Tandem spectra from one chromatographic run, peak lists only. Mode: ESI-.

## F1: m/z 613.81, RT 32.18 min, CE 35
Very strong (over 50%)	548.55 / 590.65 / 604.86
Strong (20 to 50%)	567.82 / 580.68 / 585.63 / 605.53
Medium (5 to 20%)	493.23 / 514.09 / 530.11 / 591.29 / 595.86 / 596.52 / 604.03

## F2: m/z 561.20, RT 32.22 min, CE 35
Very strong (over 50%)	473.15 / 518.14 / 531.80 / 542.94 / 553.24
Strong (20 to 50%)	464.97 / 479.99 / 504.87 / 514.86 / 517.07 / 520.81 / 528.93 / 552.56
Medium (5 to 20%)	181.02

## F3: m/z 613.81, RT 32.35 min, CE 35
Very strong (over 50%)	539.67 / 567.93 / 569.31 / 595.76 / 604.77
Strong (20 to 50%)	495.79 / 551.45
Medium (5 to 20%)	590.37

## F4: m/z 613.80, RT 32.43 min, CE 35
Very strong (over 50%)	504.95 / 524.74 / 545.61 / 566.89 / 568.01 / 569.90 / 571.24 / 585.85 / 594.89
Strong (20 to 50%)	295.02 / 523.95 / 595.92
Medium (5 to 20%)	525.73

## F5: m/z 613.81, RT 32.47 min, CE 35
Very strong (over 50%)	570.44 / 590.89 / 595.58
Strong (20 to 50%)	468.23 / 498.88 / 514.03 / 516.97 / 558.13 / 567.17 / 568.03 / 581.74
Medium (5 to 20%)	463.61 / 545.99 / 569.74

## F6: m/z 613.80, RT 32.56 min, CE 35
Very strong (over 50%)	604.41
Strong (20 to 50%)	525.04 / 595.64
Medium (5 to 20%)	235.17 / 567.48 / 568.13 / 569.16 / 585.89 / 591.50 / 613.59

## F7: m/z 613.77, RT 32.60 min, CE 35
Very strong (over 50%)	590.02 / 590.76
Strong (20 to 50%)	550.00 / 555.73 / 566.90 / 594.99 / 595.66 / 596.55
Medium (5 to 20%)	468.92 / 500.09 / 520.86 / 542.25 / 545.59 / 567.72

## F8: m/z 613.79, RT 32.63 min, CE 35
Very strong (over 50%)	567.94 / 581.33 / 603.89
Strong (20 to 50%)	520.21 / 528.58 / 543.45 / 564.00 / 572.80 / 595.38
Medium (5 to 20%)	463.02 / 506.88 / 557.56 / 566.79 / 600.24

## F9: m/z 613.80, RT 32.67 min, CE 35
Very strong (over 50%)	557.50 / 582.00 / 590.43
Strong (20 to 50%)	567.81 / 576.44 / 591.78 / 595.39 / 596.92
Medium (5 to 20%)	523.66 / 568.84 / 570.07 / 585.66 / 594.02 / 596.16

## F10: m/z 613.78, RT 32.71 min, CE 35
Very strong (over 50%)	552.06 / 553.12 / 567.17 / 578.28
Strong (20 to 50%)	321.26 / 382.10 / 496.87 / 497.82 / 522.09 / 524.07 / 524.92 / 568.63 / 595.17
Medium (5 to 20%)	570.48

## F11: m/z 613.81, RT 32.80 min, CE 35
Very strong (over 50%)	423.01 / 545.78 / 566.45 / 567.90 / 596.48 / 604.46
Strong (20 to 50%)	448.79 / 467.00 / 485.11 / 541.03 / 551.67 / 591.87 / 607.34
Medium (5 to 20%)	595.33

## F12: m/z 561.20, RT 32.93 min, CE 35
Very strong (over 50%)	543.07
Strong (20 to 50%)	514.90 / 517.34 / 519.98 / 529.96 / 544.06
Medium (5 to 20%)	467.78 / 480.08 / 492.60 / 493.83 / 516.12 / 523.43 / 529.19 / 545.68

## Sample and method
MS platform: LTQ-FT (Thermo Fisher Scientific)
Sample: a blank or control run
Title: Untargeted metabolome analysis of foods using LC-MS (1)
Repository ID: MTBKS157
